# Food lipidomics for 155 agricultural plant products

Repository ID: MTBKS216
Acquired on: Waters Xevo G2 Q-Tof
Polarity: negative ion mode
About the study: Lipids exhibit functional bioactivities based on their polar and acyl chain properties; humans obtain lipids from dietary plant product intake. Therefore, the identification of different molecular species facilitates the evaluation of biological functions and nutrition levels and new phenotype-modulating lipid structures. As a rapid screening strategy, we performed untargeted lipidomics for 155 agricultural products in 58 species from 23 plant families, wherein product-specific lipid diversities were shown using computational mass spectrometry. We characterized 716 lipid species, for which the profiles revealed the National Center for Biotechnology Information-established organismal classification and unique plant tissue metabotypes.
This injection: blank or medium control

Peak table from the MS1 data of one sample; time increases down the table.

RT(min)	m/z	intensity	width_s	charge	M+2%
10.97	673.484	1.6e2	2	-	-
10.98	146.960	2.1e2	6	-	-
10.99	221.841	1.4e2	1	-	-
10.99	121.039	1.2e2	3	-	-
10.99	112.996	9.6e1	1	-	-
11.00	134.035	2.4e2	1	-	-
11.00	318.718	1.7e2	2	-	-
11.01	697.481	1.3e2	3	-	-
11.01	199.804	1.1e2	1	-	-
11.01	148.052	2.0e2	2	-	-
11.01	695.470	3.6e2	3	-	-
11.01	106.037	1.7e2	3	-	-
11.01	485.282	1.4e2	2	-	-
11.02	693.441	3.5e2	1	-	-
11.02	142.882	2.3e2	4	-	-
11.02	139.003	2.1e2	2	-	-
11.02	137.030	1.3e2	3	-	-
11.03	110.039	1.6e2	2	-	-
11.03	696.460	1.6e2	2	-	-
11.04	125.033	1.0e2	3	-	-
11.05	195.806	3.4e2	2	-	-
11.06	195.813	3.0e2	2	-	-
11.06	672.462	2.6e2	2	-	-
11.06	107.021	1.3e2	2	-	-
11.06	219.841	1.9e2	3	-	-
11.06	122.036	1.7e2	2	-	-
11.06	124.056	1.6e2	1	-	-
11.06	485.283	1.5e2	2	-	-
11.06	144.882	3.5e2	1	-	-
11.06	322.717	2.0e2	2	-	-
11.06	224.904	9.2e1	2	-	-
11.07	197.807	3.5e2	1	-	-
11.07	320.719	2.9e2	2	-	-
11.07	119.945	1.7e2	3	-	-
11.08	669.451	3.7e2	3	-	-
11.08	672.477	2.4e2	1	-	-
11.08	199.803	1.6e2	2	-	-
11.09	146.965	2.6e2	3	-	-
11.09	696.473	2.9e2	1	-	-
11.09	182.838	2.8e2	1	-	-
11.09	142.879	2.0e2	3	-	-
11.10	195.805	2.1e2	2	-	-
11.10	123.052	1.7e2	2	-	-
11.10	324.712	2.3e2	1	-	-
11.10	124.049	1.5e2	5	-	-
11.11	194.088	1.7e2	1	-	-
11.11	150.069	1.3e2	3	-	-
11.11	197.807	3.0e2	1	-	-
11.11	123.056	2.9e2	3	-	-
11.11	106.042	2.0e2	2	-	-
11.12	219.847	2.7e2	2	-	-
11.12	195.811	2.3e2	1	-	-
11.12	695.462	3.9e2	10	-	-
11.13	142.883	2.7e2	4	-	-
11.13	670.459	2.6e2	2	-	-
11.13	130.043	2.5e2	1	-	-
11.13	221.845	2.4e2	2	-	-
11.13	197.803	2.3e2	2	-	-
11.13	697.486	1.5e2	1	-	-
11.13	318.723	2.0e2	3	-	-
11.14	137.010	1.8e2	1	-	-
11.14	694.449	1.4e2	3	-	-
11.15	119.946	1.4e2	2	-	-
11.15	134.040	1.2e2	1	-	-
11.16	106.041	3.9e2	1	-	-
11.16	197.808	3.2e2	2	-	-
11.16	320.712	3.1e2	6	-	-
11.16	110.040	2.0e2	2	-	-
11.16	755.451	1.1e2	2	-	-
11.16	107.023	1.1e2	4	-	-
11.17	672.464	3.7e2	4	-	-
11.17	142.879	2.7e2	3	-	-
11.17	182.836	2.1e2	5	-	-
11.17	136.051	1.6e2	1	-	-
11.17	187.938	2.0e2	3	-	-
11.17	146.878	9.4e1	3	-	-
11.18	673.482	1.6e2	2	-	-
11.18	162.838	9.6e1	2	-	-
11.19	157.929	1.2e2	2	-	-
11.19	195.813	3.1e2	3	-	-
11.19	255.820	2.0e2	2	-	-
11.20	672.477	1.6e2	3	-	-
11.20	123.059	1.2e2	2	-	-
11.21	144.881	4.0e2	3	-	-
11.21	318.722	1.2e2	2	-	-
11.21	696.474	2.7e2	2	-	-
11.21	670.466	2.2e2	3	-	-
11.21	697.469	2.0e2	2	-	-
11.22	694.445	1.2e2	1	-	-
11.22	696.460	1.2e2	2	-	-
11.22	673.475	1.1e2	1	-	-
11.22	150.068	9.8e1	3	-	-
11.22	146.966	2.4e2	3	-	-
11.22	136.052	1.2e2	1	-	-
11.24	195.808	3.6e2	2	-	-
11.24	142.882	3.4e2	3	-	-
11.24	137.008	1.6e2	1	-	-
11.24	693.464	1.6e2	1	-	-
11.24	124.051	1.1e2	2	-	-
11.24	219.850	2.3e2	2	-	-
11.24	106.041	2.3e2	2	-	-
11.25	669.458	2.1e2	2	-	-
11.25	697.479	2.0e2	3	-	-
11.25	121.038	1.2e2	2	-	-
11.25	121.025	1.0e2	2	-	-
11.27	142.876	1.2e2	1	-	-
11.27	199.804	1.8e2	3	-	-
11.28	187.944	3.1e2	1	-	-
11.28	134.035	1.6e2	2	-	-
11.28	195.816	1.3e2	2	-	-
11.29	124.056	1.4e2	3	-	-
11.29	756.440	1.0e2	1	-	-
11.29	120.059	2.0e2	2	-	-
11.29	257.822	1.1e2	2	-	-
11.30	146.965	3.4e2	1	-	-
11.30	670.458	1.5e2	1	-	-
11.31	122.036	1.9e2	2	-	-
11.31	144.883	3.3e2	3	-	-
11.31	673.475	1.7e2	2	-	-
11.32	694.442	2.0e2	1	-	-
11.32	124.054	1.4e2	1	-	-
11.32	754.429	1.0e2	3	-	-
11.32	194.081	1.4e2	1	-	-
11.33	182.838	2.3e2	2	-	-
11.33	160.842	1.3e2	2	-	-
11.33	142.880	3.5e2	5	-	-
11.34	320.715	3.4e2	2	-	-
11.34	106.038	1.5e2	3	-	-
11.34	130.037	1.3e2	3	-	-
11.34	732.437	1.2e2	2	-	-
11.34	485.293	9.3e1	2	-	-
11.35	146.882	1.5e2	1	-	-
11.35	139.008	1.2e2	2	-	-
11.36	693.444	3.0e2	3	-	-
11.36	134.034	2.2e2	2	-	-
11.36	120.057	1.3e2	1	-	-
11.36	148.051	2.4e2	2	-	-
11.37	146.966	3.0e2	3	-	-
11.37	181.935	1.0e2	3	-	-
11.37	144.877	3.2e2	2	-	-
11.37	219.841	1.9e2	2	-	-
11.38	139.003	2.5e2	1	-	-
11.38	195.807	2.3e2	4	-	-
11.38	485.278	1.3e2	2	-	-
11.39	197.805	4.0e2	8	-	-
11.39	197.809	3.6e2	6	-	-
11.39	672.476	1.7e2	3	-	-
11.40	127.054	1.6e2	2	-	-
11.40	107.025	1.1e2	2	-	-
11.41	257.814	9.6e1	1	-	-
11.41	199.801	2.2e2	2	-	-
11.41	138.019	3.6e2	1	-	-
11.41	142.885	2.8e2	2	-	-
11.42	127.051	2.0e2	1	-	-
11.42	181.938	1.8e2	2	-	-
11.42	793.430	1.1e2	2	-	-
11.42	187.941	2.6e2	4	-	-
11.43	134.035	1.9e2	2	-	-
11.43	261.888	8.6e1	2	-	-
11.43	107.026	1.8e2	2	-	-
11.43	255.819	1.4e2	1	-	-
11.43	672.467	3.9e2	2	-	-
11.43	669.442	3.2e2	2	-	-
11.43	693.459	2.7e2	4	-	-
11.43	670.454	1.6e2	3	-	-
11.44	318.712	1.0e2	3	-	-
11.44	142.878	2.3e2	2	-	-
11.45	322.712	3.9e2	2	-	-
11.45	187.947	1.7e2	1	-	-
11.45	137.009	1.6e2	4	-	-
11.45	157.930	1.4e2	3	-	-
11.46	130.040	8.6e1	1	-	-
11.46	669.454	2.6e2	4	-	-
11.46	123.055	2.0e2	1	-	-
11.46	494.121	9.4e1	1	-	-
11.47	322.715	2.3e2	2	-	-
11.47	195.812	2.2e2	2	-	-
11.47	671.455	3.8e2	1	-	-
11.47	160.843	1.5e2	5	-	-
11.48	133.041	1.0e2	2	-	-
11.48	113.001	2.4e2	2	-	-
11.48	106.037	1.8e2	3	-	-
11.48	121.040	1.8e2	1	-	-
11.49	144.879	3.7e2	1	-	-
11.49	697.483	3.2e2	1	-	-
11.49	187.939	2.4e2	2	-	-
11.49	119.949	1.8e2	1	-	-
11.50	167.875	1.2e2	1	-	-
11.50	320.711	2.7e2	1	-	-
11.50	146.965	3.1e2	2	-	-
11.51	120.059	1.8e2	2	-	-
11.51	255.821	1.5e2	3	-	-
11.51	107.026	1.3e2	3	-	-
11.52	694.462	1.7e2	2	-	-
11.52	137.033	1.0e2	3	-	-
11.52	693.447	2.9e2	3	-	-
11.52	769.414	1.6e2	2	-	-
11.52	138.023	9.1e1	2	-	-
11.53	261.891	1.2e2	3	-	-
11.54	134.032	3.4e2	2	-	-
11.54	195.808	3.1e2	2	-	-
11.55	124.049	2.0e2	3	-	-
11.55	219.848	2.5e2	3	-	-
11.56	123.055	3.0e2	1	-	-
11.56	669.456	3.2e2	4	-	-
11.56	182.842	1.9e2	1	-	-
11.56	139.007	1.6e2	1	-	-
11.57	113.003	9.5e1	2	-	-
11.58	697.475	3.9e2	2	-	-
11.59	696.455	1.3e2	1	-	-
11.59	195.814	1.8e2	3	-	-
11.59	110.031	1.3e2	3	-	-
11.60	691.432	1.8e2	2	-	-
11.60	261.888	1.0e2	3	-	-
11.61	672.467	3.3e2	2	1	-
11.61	110.046	1.9e2	1	-	-
11.61	224.898	1.5e2	1	-	-
11.61	169.877	1.9e2	2	-	-
11.62	693.456	3.4e2	4	-	-
11.62	150.066	9.1e1	3	-	-
11.63	142.882	2.3e2	4	-	-
11.63	136.053	2.2e2	1	-	-
11.63	138.018	1.2e2	2	-	-
11.63	669.443	3.1e2	3	-	-
11.64	144.879	2.9e2	2	-	-
11.64	182.834	1.3e2	2	-	-
11.64	216.909	1.1e2	2	-	-
11.64	121.039	9.0e1	2	-	-
11.65	148.051	1.7e2	4	-	-
11.65	113.034	1.2e2	1	-	-
11.66	320.717	3.7e2	4	-	-
11.66	120.059	1.4e2	3	-	-
11.66	430.635	1.0e2	3	-	-
11.66	146.964	3.4e2	1	-	-
11.66	221.841	2.3e2	3	-	-
11.66	119.950	1.3e2	4	-	-
11.66	673.467	1.3e2	2	-	-
11.68	113.000	1.6e2	3	-	-
11.68	110.037	1.3e2	2	-	-
11.68	318.718	1.2e2	1	-	-
11.68	673.474	1.3e2	2	-	-
11.68	136.048	1.1e2	2	-	-
11.69	695.469	3.9e2	5	1	-
11.69	219.846	3.1e2	3	-	-
11.69	123.056	2.1e2	2	-	-
11.70	693.437	3.6e2	3	-	-
11.70	669.452	2.9e2	2	-	-
11.70	195.813	2.7e2	3	-	-
11.70	122.037	9.8e1	2	-	-
11.71	148.053	2.0e2	1	-	-
11.71	670.458	1.4e2	3	-	-
11.72	162.836	8.7e1	1	-	-
11.72	753.422	1.6e2	3	-	-
11.72	754.435	1.6e2	2	-	-
11.73	199.804	1.5e2	2	-	-
11.73	139.006	1.7e2	1	-	-
11.73	324.713	2.0e2	2	-	-
11.73	693.461	1.9e2	2	-	-
11.73	134.863	1.5e2	2	-	-
11.74	756.449	1.7e2	1	-	-
11.74	672.473	3.5e2	4	-	-
11.74	286.759	8.7e1	3	-	-
11.76	197.809	3.5e2	2	-	-
11.76	693.444	2.3e2	2	-	-
11.76	127.051	2.1e2	2	-	-
11.76	130.043	1.1e2	3	-	-
11.77	691.438	9.7e1	2	-	-
11.77	144.873	2.4e2	2	-	-
11.78	695.459	3.2e2	2	-	-
11.78	201.960	1.6e2	3	-	-
11.78	137.011	2.2e2	3	-	-
11.79	127.052	1.9e2	1	-	-
11.79	137.034	1.8e2	2	-	-
11.79	430.630	1.4e2	1	-	-
11.79	324.707	2.7e2	1	-	-
11.80	697.485	1.8e2	3	-	-
11.80	162.896	1.0e2	3	-	-
11.81	672.473	2.4e2	2	-	-
11.81	669.442	2.3e2	1	-	-
11.82	693.444	2.8e2	3	-	-
11.82	182.833	1.8e2	2	-	-
11.82	195.814	2.5e2	2	-	-
11.83	695.472	3.7e2	3	-	-
11.83	691.429	1.5e2	3	-	-
11.83	142.881	2.4e2	5	-	-
11.83	146.967	4.0e2	1	-	-
11.84	130.044	1.7e2	1	-	-
11.84	150.069	1.4e2	3	-	-
11.85	197.805	2.1e2	4	-	-
11.85	187.940	2.0e2	2	-	-
11.85	430.624	1.1e2	1	-	-
11.85	669.447	3.0e2	5	-	-
11.85	219.843	2.2e2	4	-	-
11.86	123.055	3.6e2	3	-	-
11.86	199.805	2.0e2	2	-	-
11.86	127.050	1.8e2	2	-	-
11.86	318.716	1.5e2	4	-	-
11.87	672.462	2.7e2	2	-	-
11.87	139.008	1.5e2	3	-	-
11.87	148.045	1.3e2	1	-	-
11.87	694.445	1.3e2	3	-	-
11.87	119.946	1.0e2	1	-	-
11.88	322.717	2.8e2	3	-	-
11.88	693.452	2.7e2	4	-	-
11.89	142.881	2.3e2	1	-	-
11.90	320.713	2.8e2	2	-	-
11.90	146.966	3.5e2	3	-	-
11.90	696.466	2.2e2	3	-	-
11.90	231.930	2.2e2	3	-	-
11.91	197.808	3.9e2	1	-	-
11.92	756.438	1.1e2	2	-	-
11.93	286.758	2.0e2	2	-	-
11.93	112.041	1.1e2	2	-	-
11.94	197.808	3.4e2	1	-	-
11.94	672.455	2.0e2	1	-	-
11.94	130.041	1.9e2	3	-	-
11.94	162.838	1.7e2	1	-	-
11.94	136.052	1.3e2	2	-	-
11.95	137.009	1.7e2	1	-	-
11.95	492.115	1.0e2	1	-	-
11.95	485.289	1.1e2	2	-	-
11.95	119.946	9.7e1	2	-	-
11.96	124.051	2.0e2	3	-	-
11.96	318.718	1.7e2	3	-	-
11.96	167.880	1.4e2	1	-	-
11.96	195.815	1.3e2	1	-	-
11.96	791.432	9.5e1	2	-	-
11.96	432.624	1.3e2	1	-	-
11.96	157.932	1.1e2	2	-	-
11.97	106.038	3.0e2	2	-	-
11.97	756.442	1.2e2	1	-	-
11.97	181.937	2.1e2	2	-	-
11.98	146.966	2.3e2	1	-	-
11.98	696.455	1.2e2	2	-	-
11.99	697.485	2.5e2	3	-	-
11.99	221.842	1.8e2	3	-	-
11.99	136.052	1.2e2	1	-	-
11.99	139.008	1.8e2	1	-	-
12.00	669.455	3.1e2	4	-	-
12.00	143.953	1.2e2	2	-	-
12.01	144.881	2.3e2	3	-	-
12.01	119.945	1.2e2	2	-	-
12.01	123.058	2.4e2	2	-	-
12.02	693.445	2.9e2	3	1	-
12.02	124.053	1.9e2	4	-	-
12.02	187.942	1.8e2	2	-	-
12.02	146.965	3.7e2	4	-	-
12.02	286.755	1.7e2	3	-	-
12.02	261.886	1.1e2	2	-	-
12.02	430.627	1.0e2	2	-	-
12.03	320.717	3.2e2	4	-	-
12.03	134.037	2.8e2	3	-	-
12.03	219.842	2.2e2	1	-	-
12.03	231.928	2.0e2	2	-	-
12.03	182.838	1.5e2	1	-	-
12.04	693.455	3.6e2	2	-	-
12.04	137.008	1.1e2	3	-	-
12.04	142.881	2.5e2	2	-	-
12.04	697.473	1.4e2	2	-	-
12.05	120.057	2.2e2	2	-	-
12.05	127.052	2.0e2	2	-	-
12.05	106.039	3.8e2	2	-	-
12.06	144.881	3.5e2	6	-	-
12.06	199.808	1.3e2	5	-	-
12.06	694.443	1.3e2	3	-	-
12.07	127.050	3.8e2	1	-	-
12.07	669.447	3.3e2	2	-	-
12.07	182.831	1.8e2	2	-	-
12.07	146.880	1.1e2	2	-	-
12.08	112.998	1.1e2	1	-	-
12.08	197.806	3.2e2	2	-	-
12.08	672.453	2.8e2	2	-	-
12.08	181.936	1.5e2	3	-	-
12.09	695.472	3.5e2	2	-	-
12.09	320.713	2.8e2	2	-	-
12.09	162.841	1.1e2	4	-	-
12.09	142.882	3.0e2	1	-	-
12.10	201.956	1.0e2	2	-	-
12.10	197.810	1.6e2	2	-	-
12.11	160.843	2.1e2	1	-	-
12.11	106.038	2.7e2	2	-	-
12.11	138.020	1.7e2	2	-	-
12.11	146.873	9.3e1	2	-	-
12.12	279.849	1.2e2	1	-	-
12.12	221.842	2.0e2	2	-	-
12.12	123.053	1.7e2	2	-	-
12.12	125.039	1.4e2	3	-	-
12.13	322.717	3.5e2	2	-	-
12.13	146.963	2.7e2	4	-	-
12.13	219.847	2.4e2	2	-	-
12.13	693.442	2.3e2	5	-	-
12.13	670.454	2.2e2	2	-	-
12.13	124.051	1.9e2	2	-	-
12.13	148.051	1.5e2	3	-	-
12.13	755.439	1.0e2	1	-	-
12.14	137.008	1.3e2	3	-	-
12.14	136.057	9.9e1	3	-	-
12.15	669.442	2.4e2	2	-	-
12.15	226.898	2.2e2	2	-	-
12.15	231.931	1.2e2	3	-	-
